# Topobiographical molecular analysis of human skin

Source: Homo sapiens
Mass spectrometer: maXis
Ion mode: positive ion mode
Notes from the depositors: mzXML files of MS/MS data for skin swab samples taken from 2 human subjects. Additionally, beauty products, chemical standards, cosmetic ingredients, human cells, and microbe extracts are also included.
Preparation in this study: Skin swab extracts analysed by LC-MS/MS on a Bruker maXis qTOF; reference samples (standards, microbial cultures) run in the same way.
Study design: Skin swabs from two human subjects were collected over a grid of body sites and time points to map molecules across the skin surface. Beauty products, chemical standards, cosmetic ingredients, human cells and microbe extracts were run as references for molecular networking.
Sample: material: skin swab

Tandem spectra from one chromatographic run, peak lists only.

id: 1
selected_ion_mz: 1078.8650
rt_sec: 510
peaks:
- {mz: 173.1543, intensity: 64}
- {mz: 289.2305, intensity: 100}
- {mz: 333.2177, intensity: 61}
- {mz: 357.0224, intensity: 58}
- {mz: 516.3743, intensity: 61}
- {mz: 524.3732, intensity: 58}
- {mz: 550.3883, intensity: 61}
- {mz: 553.3962, intensity: 58}
- {mz: 554.7347, intensity: 64}
- {mz: 658.5254, intensity: 64}
- {mz: 1075.6738, intensity: 61}

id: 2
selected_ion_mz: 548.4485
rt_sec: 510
peaks:
- {mz: 115.1113, intensity: 23}
- {mz: 173.1536, intensity: 29}
- {mz: 174.1559, intensity: 7}
- {mz: 175.1295, intensity: 6}
- {mz: 214.1522, intensity: 6}
- {mz: 231.1962, intensity: 17}
- {mz: 233.1802, intensity: 5}
- {mz: 241.2017, intensity: 7}
- {mz: 269.7204, intensity: 12}
- {mz: 270.2195, intensity: 10}
- {mz: 272.1949, intensity: 11}
- {mz: 295.2237, intensity: 8}
- {mz: 298.7419, intensity: 12}
- {mz: 299.2447, intensity: 7}
- {mz: 327.7567, intensity: 8}
- {mz: 330.7365, intensity: 5}
- {mz: 357.2781, intensity: 9}
- {mz: 385.7978, intensity: 5}
- {mz: 425.3186, intensity: 6}
- {mz: 539.4942, intensity: 6}
- {mz: 539.9153, intensity: 100}
- {mz: 540.4146, intensity: 67}
- {mz: 540.9177, intensity: 26}
- {mz: 541.4183, intensity: 6}
- {mz: 542.3938, intensity: 32}
- {mz: 542.8970, intensity: 23}
- {mz: 543.3914, intensity: 13}
- {mz: 546.4865, intensity: 6}

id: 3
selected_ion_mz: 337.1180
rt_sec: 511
peaks:
- {mz: 240.2239, intensity: 76}
- {mz: 265.2524, intensity: 58}
- {mz: 279.2690, intensity: 64}
- {mz: 299.3081, intensity: 61}
- {mz: 303.3061, intensity: 94}
- {mz: 305.6952, intensity: 58}
- {mz: 317.3132, intensity: 48}
- {mz: 321.3177, intensity: 100}

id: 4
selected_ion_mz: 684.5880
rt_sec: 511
peaks:
- {mz: 107.9681, intensity: 9}
- {mz: 109.0616, intensity: 11}
- {mz: 125.0963, intensity: 10}
- {mz: 134.1100, intensity: 9}
- {mz: 155.1835, intensity: 8}
- {mz: 177.1111, intensity: 22}
- {mz: 215.1767, intensity: 10}
- {mz: 227.1323, intensity: 11}
- {mz: 227.1982, intensity: 9}
- {mz: 233.1857, intensity: 10}
- {mz: 243.9328, intensity: 10}
- {mz: 245.1311, intensity: 9}
- {mz: 265.1705, intensity: 19}
- {mz: 295.1883, intensity: 9}
- {mz: 297.3168, intensity: 13}
- {mz: 341.3316, intensity: 16}
- {mz: 385.3663, intensity: 16}
- {mz: 404.2405, intensity: 10}
- {mz: 415.2495, intensity: 18}
- {mz: 416.2517, intensity: 12}
- {mz: 579.4718, intensity: 9}
- {mz: 617.8431, intensity: 9}
- {mz: 636.4690, intensity: 9}
- {mz: 637.9495, intensity: 9}
- {mz: 667.5311, intensity: 100}
- {mz: 668.5374, intensity: 51}
- {mz: 669.5423, intensity: 16}
- {mz: 682.3654, intensity: 10}

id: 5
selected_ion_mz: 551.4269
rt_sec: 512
peaks:
- {mz: 117.0928, intensity: 10}
- {mz: 173.1557, intensity: 22}
- {mz: 174.1608, intensity: 13}
- {mz: 175.1337, intensity: 14}
- {mz: 231.1944, intensity: 21}
- {mz: 233.1714, intensity: 12}
- {mz: 241.1986, intensity: 17}
- {mz: 269.7187, intensity: 29}
- {mz: 277.2109, intensity: 14}
- {mz: 295.2259, intensity: 18}
- {mz: 298.7363, intensity: 17}
- {mz: 301.2136, intensity: 13}
- {mz: 327.7675, intensity: 12}
- {mz: 357.2668, intensity: 10}
- {mz: 386.3041, intensity: 10}
- {mz: 429.2852, intensity: 12}
- {mz: 539.4945, intensity: 15}
- {mz: 539.9097, intensity: 71}
- {mz: 540.4174, intensity: 28}
- {mz: 540.9100, intensity: 16}
- {mz: 541.4290, intensity: 15}
- {mz: 542.3903, intensity: 67}
- {mz: 542.8892, intensity: 37}
- {mz: 548.4285, intensity: 100}
- {mz: 548.9284, intensity: 57}
- {mz: 549.4320, intensity: 24}
- {mz: 549.4675, intensity: 15}
- {mz: 549.9266, intensity: 19}

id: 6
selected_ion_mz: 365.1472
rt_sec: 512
peaks:
- {mz: 105.0319, intensity: 57}
- {mz: 119.0862, intensity: 59}
- {mz: 149.1385, intensity: 62}
- {mz: 156.1857, intensity: 51}
- {mz: 185.9364, intensity: 59}
- {mz: 201.0868, intensity: 51}
- {mz: 226.9495, intensity: 68}
- {mz: 243.0991, intensity: 100}
- {mz: 244.0974, intensity: 65}
- {mz: 349.3073, intensity: 54}
- {mz: 363.1754, intensity: 35}

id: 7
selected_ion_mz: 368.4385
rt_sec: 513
peaks:
- {mz: 189.1026, intensity: 14}
- {mz: 226.0458, intensity: 12}
- {mz: 293.2954, intensity: 13}
- {mz: 321.0994, intensity: 13}
- {mz: 325.1971, intensity: 11}
- {mz: 366.1385, intensity: 100}
- {mz: 366.1790, intensity: 22}
- {mz: 366.2341, intensity: 10}

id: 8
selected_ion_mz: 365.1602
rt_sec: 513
peaks:
- {mz: 107.9629, intensity: 52}
- {mz: 243.1012, intensity: 100}
- {mz: 332.9093, intensity: 66}

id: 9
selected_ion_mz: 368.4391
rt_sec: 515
peaks:
- {mz: 107.9640, intensity: 9}
- {mz: 166.9832, intensity: 10}
- {mz: 184.8860, intensity: 9}
- {mz: 214.9667, intensity: 12}
- {mz: 233.2343, intensity: 11}
- {mz: 243.2191, intensity: 10}
- {mz: 295.1166, intensity: 9}
- {mz: 329.0176, intensity: 10}
- {mz: 366.1376, intensity: 100}
- {mz: 366.3808, intensity: 9}

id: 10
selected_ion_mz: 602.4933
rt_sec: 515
peaks:
- {mz: 133.0897, intensity: 58}
- {mz: 191.1808, intensity: 73}
- {mz: 221.1495, intensity: 67}
- {mz: 226.9525, intensity: 58}
- {mz: 297.0974, intensity: 64}
- {mz: 299.2259, intensity: 61}
- {mz: 305.2195, intensity: 61}
- {mz: 329.2917, intensity: 58}
- {mz: 337.1198, intensity: 61}
- {mz: 365.1323, intensity: 85}
- {mz: 386.7809, intensity: 67}
- {mz: 405.3120, intensity: 52}
- {mz: 407.0234, intensity: 61}
- {mz: 413.3735, intensity: 76}
- {mz: 428.2552, intensity: 73}
- {mz: 525.6809, intensity: 70}
- {mz: 537.2862, intensity: 58}
- {mz: 581.5208, intensity: 48}
- {mz: 584.5022, intensity: 52}
- {mz: 587.5256, intensity: 100}
- {mz: 600.4971, intensity: 67}

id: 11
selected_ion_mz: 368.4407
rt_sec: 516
peaks:
- {mz: 87.9376, intensity: 24}
- {mz: 116.0639, intensity: 29}
- {mz: 123.1140, intensity: 28}
- {mz: 139.9890, intensity: 26}
- {mz: 159.1114, intensity: 23}
- {mz: 200.9628, intensity: 23}
- {mz: 215.2234, intensity: 24}
- {mz: 245.1578, intensity: 25}
- {mz: 314.1724, intensity: 28}
- {mz: 328.7184, intensity: 25}
- {mz: 329.8729, intensity: 22}
- {mz: 366.1414, intensity: 100}

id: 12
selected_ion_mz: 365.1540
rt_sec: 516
peaks:
- {mz: 95.0835, intensity: 83}
- {mz: 179.0982, intensity: 91}
- {mz: 307.1544, intensity: 100}
- {mz: 325.1954, intensity: 83}

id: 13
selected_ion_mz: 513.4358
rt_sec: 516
peaks:
- {mz: 99.0459, intensity: 63}
- {mz: 132.9865, intensity: 50}
- {mz: 143.0851, intensity: 61}
- {mz: 161.0786, intensity: 53}
- {mz: 174.1284, intensity: 53}
- {mz: 177.0913, intensity: 39}
- {mz: 181.1181, intensity: 61}
- {mz: 191.1478, intensity: 68}
- {mz: 195.1364, intensity: 55}
- {mz: 196.1388, intensity: 53}
- {mz: 204.0921, intensity: 50}
- {mz: 209.1133, intensity: 100}
- {mz: 227.1233, intensity: 53}
- {mz: 239.1650, intensity: 89}
- {mz: 299.2569, intensity: 50}
- {mz: 303.8252, intensity: 39}
- {mz: 310.9176, intensity: 50}
- {mz: 331.1850, intensity: 53}
- {mz: 381.3146, intensity: 55}
- {mz: 412.4767, intensity: 68}
- {mz: 449.4493, intensity: 50}
- {mz: 453.3016, intensity: 50}
- {mz: 461.3954, intensity: 50}
- {mz: 466.3642, intensity: 55}
- {mz: 479.4174, intensity: 50}
- {mz: 493.4211, intensity: 42}
- {mz: 511.4199, intensity: 50}

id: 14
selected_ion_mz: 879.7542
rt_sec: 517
peaks:
- {mz: 125.0940, intensity: 8}
- {mz: 213.1434, intensity: 7}
- {mz: 217.1175, intensity: 8}
- {mz: 227.1982, intensity: 11}
- {mz: 249.1303, intensity: 9}
- {mz: 315.1951, intensity: 9}
- {mz: 325.0913, intensity: 10}
- {mz: 399.2235, intensity: 9}
- {mz: 430.3704, intensity: 5}
- {mz: 439.3194, intensity: 8}
- {mz: 449.3607, intensity: 9}
- {mz: 451.3057, intensity: 8}
- {mz: 451.3552, intensity: 100}
- {mz: 452.3596, intensity: 52}
- {mz: 453.3599, intensity: 8}
- {mz: 453.8688, intensity: 8}
- {mz: 469.3641, intensity: 39}
- {mz: 470.3721, intensity: 14}
- {mz: 492.3875, intensity: 7}
- {mz: 529.3889, intensity: 8}
- {mz: 793.5109, intensity: 8}
- {mz: 857.4124, intensity: 8}
- {mz: 864.5996, intensity: 9}
- {mz: 877.6395, intensity: 6}

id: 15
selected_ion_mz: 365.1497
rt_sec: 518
peaks:
- {mz: 106.0452, intensity: 57}
- {mz: 115.0764, intensity: 54}
- {mz: 133.0874, intensity: 62}
- {mz: 158.9684, intensity: 57}
- {mz: 165.0798, intensity: 65}
- {mz: 189.1601, intensity: 62}
- {mz: 243.0982, intensity: 100}
- {mz: 318.9868, intensity: 54}

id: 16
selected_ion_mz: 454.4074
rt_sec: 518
peaks:
- {mz: 95.0874, intensity: 7}
- {mz: 96.0884, intensity: 9}
- {mz: 110.0605, intensity: 7}
- {mz: 121.1081, intensity: 8}
- {mz: 137.0965, intensity: 7}
- {mz: 141.1122, intensity: 6}
- {mz: 161.0962, intensity: 15}
- {mz: 175.0153, intensity: 15}
- {mz: 178.1124, intensity: 7}
- {mz: 179.1088, intensity: 9}
- {mz: 189.0999, intensity: 7}
- {mz: 189.1601, intensity: 8}
- {mz: 193.1348, intensity: 11}
- {mz: 196.1300, intensity: 13}
- {mz: 197.1312, intensity: 7}
- {mz: 213.2212, intensity: 7}
- {mz: 267.2669, intensity: 7}
- {mz: 282.2799, intensity: 6}
- {mz: 299.3084, intensity: 10}
- {mz: 308.1158, intensity: 10}
- {mz: 381.2097, intensity: 7}
- {mz: 406.3769, intensity: 6}
- {mz: 407.3356, intensity: 7}
- {mz: 413.2632, intensity: 10}
- {mz: 413.3855, intensity: 8}
- {mz: 420.3757, intensity: 7}
- {mz: 436.3770, intensity: 100}
- {mz: 437.3789, intensity: 42}

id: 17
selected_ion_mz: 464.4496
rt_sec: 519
peaks:
- {mz: 107.9681, intensity: 2}
- {mz: 125.9404, intensity: 2}
- {mz: 131.0721, intensity: 3}
- {mz: 132.9864, intensity: 3}
- {mz: 133.0858, intensity: 20}
- {mz: 134.0915, intensity: 3}
- {mz: 141.1598, intensity: 4}
- {mz: 151.0991, intensity: 2}
- {mz: 169.1832, intensity: 3}
- {mz: 177.1138, intensity: 10}
- {mz: 177.9798, intensity: 2}
- {mz: 178.1177, intensity: 2}
- {mz: 183.2146, intensity: 3}
- {mz: 195.1232, intensity: 42}
- {mz: 196.1208, intensity: 6}
- {mz: 204.1829, intensity: 3}
- {mz: 253.2872, intensity: 4}
- {mz: 255.2673, intensity: 2}
- {mz: 303.2597, intensity: 3}
- {mz: 337.1453, intensity: 3}
- {mz: 341.3383, intensity: 3}
- {mz: 363.6952, intensity: 2}
- {mz: 404.1885, intensity: 3}
- {mz: 447.4046, intensity: 100}
- {mz: 448.4034, intensity: 45}
- {mz: 449.4118, intensity: 7}
- {mz: 450.4289, intensity: 4}
- {mz: 461.3114, intensity: 4}

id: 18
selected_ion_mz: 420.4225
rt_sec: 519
peaks:
- {mz: 89.0616, intensity: 6}
- {mz: 133.0866, intensity: 18}
- {mz: 141.1156, intensity: 7}
- {mz: 145.1017, intensity: 7}
- {mz: 150.0625, intensity: 6}
- {mz: 151.0968, intensity: 98}
- {mz: 151.1263, intensity: 7}
- {mz: 152.1021, intensity: 11}
- {mz: 153.1026, intensity: 6}
- {mz: 156.0888, intensity: 7}
- {mz: 157.1263, intensity: 6}
- {mz: 183.2122, intensity: 10}
- {mz: 192.1827, intensity: 5}
- {mz: 195.1224, intensity: 5}
- {mz: 197.1312, intensity: 5}
- {mz: 215.1737, intensity: 5}
- {mz: 243.1757, intensity: 5}
- {mz: 253.2803, intensity: 5}
- {mz: 268.8522, intensity: 5}
- {mz: 283.2099, intensity: 5}
- {mz: 293.2240, intensity: 5}
- {mz: 297.3104, intensity: 7}
- {mz: 309.2930, intensity: 5}
- {mz: 369.2634, intensity: 5}
- {mz: 392.7431, intensity: 6}
- {mz: 403.3788, intensity: 100}
- {mz: 403.4294, intensity: 6}
- {mz: 404.3824, intensity: 36}

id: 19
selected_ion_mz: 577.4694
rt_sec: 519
peaks:
- {mz: 97.0614, intensity: 9}
- {mz: 115.0742, intensity: 9}
- {mz: 115.1088, intensity: 18}
- {mz: 116.1131, intensity: 9}
- {mz: 117.0906, intensity: 24}
- {mz: 139.0730, intensity: 9}
- {mz: 173.1544, intensity: 31}
- {mz: 175.1306, intensity: 13}
- {mz: 215.1591, intensity: 9}
- {mz: 231.1940, intensity: 16}
- {mz: 233.1717, intensity: 17}
- {mz: 241.2048, intensity: 9}
- {mz: 264.2661, intensity: 9}
- {mz: 272.2017, intensity: 10}
- {mz: 298.7426, intensity: 17}
- {mz: 301.2170, intensity: 17}
- {mz: 309.2253, intensity: 10}
- {mz: 336.7680, intensity: 10}
- {mz: 354.6747, intensity: 10}
- {mz: 363.1873, intensity: 11}
- {mz: 555.0252, intensity: 10}
- {mz: 560.4974, intensity: 13}
- {mz: 568.9368, intensity: 100}
- {mz: 569.4366, intensity: 77}
- {mz: 571.4113, intensity: 14}
- {mz: 571.9171, intensity: 20}
- {mz: 575.2629, intensity: 9}
- {mz: 575.4037, intensity: 9}

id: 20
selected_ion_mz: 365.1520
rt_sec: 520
peaks:
- {mz: 107.9639, intensity: 58}
- {mz: 126.9778, intensity: 56}
- {mz: 143.0898, intensity: 61}
- {mz: 180.8746, intensity: 58}
- {mz: 243.0932, intensity: 100}
- {mz: 267.2600, intensity: 42}
- {mz: 281.1559, intensity: 58}
- {mz: 326.0347, intensity: 53}
- {mz: 362.3125, intensity: 78}

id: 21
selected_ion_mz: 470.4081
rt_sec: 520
peaks:
- {mz: 155.1736, intensity: 88}
- {mz: 158.9609, intensity: 79}
- {mz: 201.1544, intensity: 96}
- {mz: 211.1130, intensity: 79}
- {mz: 238.2435, intensity: 100}
- {mz: 277.1478, intensity: 100}
- {mz: 285.2747, intensity: 92}
- {mz: 375.3393, intensity: 63}
- {mz: 386.1477, intensity: 88}
- {mz: 405.3525, intensity: 96}
- {mz: 406.1815, intensity: 83}
- {mz: 413.4017, intensity: 79}
- {mz: 437.3593, intensity: 96}
- {mz: 450.4204, intensity: 54}
- {mz: 453.7036, intensity: 83}

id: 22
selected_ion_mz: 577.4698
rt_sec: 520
peaks:
- {mz: 115.1118, intensity: 19}
- {mz: 116.1137, intensity: 6}
- {mz: 117.0912, intensity: 11}
- {mz: 173.1538, intensity: 31}
- {mz: 175.1313, intensity: 6}
- {mz: 203.1671, intensity: 7}
- {mz: 214.1580, intensity: 7}
- {mz: 231.1958, intensity: 14}
- {mz: 233.1744, intensity: 9}
- {mz: 234.1750, intensity: 7}
- {mz: 243.1739, intensity: 7}
- {mz: 260.2346, intensity: 6}
- {mz: 269.7218, intensity: 8}
- {mz: 289.2339, intensity: 7}
- {mz: 298.7387, intensity: 7}
- {mz: 299.2428, intensity: 8}
- {mz: 331.2246, intensity: 5}
- {mz: 356.7827, intensity: 10}
- {mz: 371.2360, intensity: 6}
- {mz: 560.4011, intensity: 6}
- {mz: 568.9334, intensity: 100}
- {mz: 569.4365, intensity: 77}
- {mz: 569.9359, intensity: 37}
- {mz: 570.4302, intensity: 10}
- {mz: 571.4146, intensity: 16}
- {mz: 571.9114, intensity: 16}
- {mz: 574.3365, intensity: 7}
- {mz: 574.4771, intensity: 6}

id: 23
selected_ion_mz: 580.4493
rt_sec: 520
peaks:
- {mz: 115.1115, intensity: 16}
- {mz: 117.0903, intensity: 21}
- {mz: 119.1035, intensity: 6}
- {mz: 141.1155, intensity: 9}
- {mz: 173.1528, intensity: 17}
- {mz: 174.1588, intensity: 9}
- {mz: 231.1940, intensity: 21}
- {mz: 231.2285, intensity: 7}
- {mz: 233.1795, intensity: 8}
- {mz: 243.1756, intensity: 10}
- {mz: 269.7208, intensity: 16}
- {mz: 289.2315, intensity: 6}
- {mz: 298.7363, intensity: 6}
- {mz: 301.7140, intensity: 10}
- {mz: 311.2176, intensity: 7}
- {mz: 327.7609, intensity: 8}
- {mz: 429.2831, intensity: 7}
- {mz: 568.9341, intensity: 41}
- {mz: 569.4344, intensity: 35}
- {mz: 569.9371, intensity: 25}
- {mz: 570.4355, intensity: 24}
- {mz: 570.9521, intensity: 7}
- {mz: 571.4108, intensity: 36}
- {mz: 571.9118, intensity: 14}
- {mz: 572.4033, intensity: 16}
- {mz: 577.4464, intensity: 100}
- {mz: 577.9479, intensity: 94}
- {mz: 578.4504, intensity: 51}

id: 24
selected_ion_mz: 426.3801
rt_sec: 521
peaks:
- {mz: 107.9701, intensity: 92}
- {mz: 112.9894, intensity: 88}
- {mz: 117.0684, intensity: 80}
- {mz: 214.1716, intensity: 88}
- {mz: 340.0866, intensity: 84}
- {mz: 407.3303, intensity: 100}
- {mz: 409.3531, intensity: 96}
- {mz: 411.3649, intensity: 84}
- {mz: 424.4981, intensity: 80}

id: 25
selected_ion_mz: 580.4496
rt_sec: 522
peaks:
- {mz: 115.1106, intensity: 28}
- {mz: 117.0903, intensity: 7}
- {mz: 173.1536, intensity: 23}
- {mz: 175.1320, intensity: 6}
- {mz: 231.1952, intensity: 12}
- {mz: 233.1765, intensity: 7}
- {mz: 269.7170, intensity: 12}
- {mz: 293.2193, intensity: 6}
- {mz: 298.7419, intensity: 10}
- {mz: 301.2195, intensity: 12}
- {mz: 330.2447, intensity: 8}
- {mz: 347.2796, intensity: 6}
- {mz: 356.7782, intensity: 8}
- {mz: 405.3082, intensity: 9}
- {mz: 568.9328, intensity: 17}
- {mz: 569.4366, intensity: 40}
- {mz: 569.9330, intensity: 43}
- {mz: 570.4380, intensity: 11}
- {mz: 571.4117, intensity: 38}
- {mz: 571.9145, intensity: 19}
- {mz: 572.4134, intensity: 14}
- {mz: 577.3578, intensity: 6}
- {mz: 577.4479, intensity: 100}
- {mz: 577.9472, intensity: 100}
- {mz: 578.4493, intensity: 46}
- {mz: 578.9476, intensity: 26}

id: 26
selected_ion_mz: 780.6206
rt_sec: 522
peaks:
- {mz: 115.0760, intensity: 26}
- {mz: 117.0893, intensity: 63}
- {mz: 131.1084, intensity: 31}
- {mz: 151.0944, intensity: 25}
- {mz: 173.1540, intensity: 100}
- {mz: 217.1964, intensity: 27}
- {mz: 231.1921, intensity: 41}
- {mz: 232.1969, intensity: 26}
- {mz: 233.1749, intensity: 70}
- {mz: 247.1852, intensity: 26}
- {mz: 250.1259, intensity: 24}
- {mz: 291.2200, intensity: 40}
- {mz: 315.7140, intensity: 24}
- {mz: 337.1060, intensity: 36}
- {mz: 338.1132, intensity: 24}
- {mz: 365.1333, intensity: 74}
- {mz: 366.1408, intensity: 40}
- {mz: 372.1149, intensity: 24}
- {mz: 389.2087, intensity: 24}
- {mz: 408.2997, intensity: 25}
- {mz: 538.5215, intensity: 24}
- {mz: 587.5059, intensity: 24}
- {mz: 601.4617, intensity: 26}
- {mz: 654.3991, intensity: 27}
- {mz: 775.5538, intensity: 28}
- {mz: 777.3649, intensity: 24}
- {mz: 778.5251, intensity: 45}
- {mz: 778.6885, intensity: 28}

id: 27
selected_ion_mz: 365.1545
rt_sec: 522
peaks:
- {mz: 167.0345, intensity: 63}
- {mz: 243.0910, intensity: 100}
- {mz: 244.1065, intensity: 57}
- {mz: 331.1775, intensity: 63}
- {mz: 363.1984, intensity: 54}

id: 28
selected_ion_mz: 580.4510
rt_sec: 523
peaks:
- {mz: 115.0747, intensity: 7}
- {mz: 115.1119, intensity: 8}
- {mz: 117.0915, intensity: 10}
- {mz: 173.1532, intensity: 42}
- {mz: 214.1594, intensity: 8}
- {mz: 231.1955, intensity: 12}
- {mz: 233.1756, intensity: 8}
- {mz: 243.1756, intensity: 13}
- {mz: 249.2066, intensity: 7}
- {mz: 269.7210, intensity: 9}
- {mz: 272.2013, intensity: 9}
- {mz: 272.6967, intensity: 10}
- {mz: 293.2063, intensity: 7}
- {mz: 298.7424, intensity: 6}
- {mz: 301.2190, intensity: 10}
- {mz: 327.7654, intensity: 6}
- {mz: 330.2378, intensity: 6}
- {mz: 371.2407, intensity: 6}
- {mz: 568.9377, intensity: 31}
- {mz: 569.4347, intensity: 41}
- {mz: 569.9366, intensity: 42}
- {mz: 570.4398, intensity: 11}
- {mz: 571.4088, intensity: 18}
- {mz: 571.9134, intensity: 13}
- {mz: 572.4168, intensity: 10}
- {mz: 577.4476, intensity: 77}
- {mz: 577.9476, intensity: 100}
- {mz: 578.4495, intensity: 61}

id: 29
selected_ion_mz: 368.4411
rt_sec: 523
peaks:
- {mz: 265.1356, intensity: 28}
- {mz: 366.1395, intensity: 100}

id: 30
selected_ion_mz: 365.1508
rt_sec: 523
peaks:
- {mz: 135.1179, intensity: 100}
- {mz: 175.1134, intensity: 83}
- {mz: 185.1212, intensity: 87}
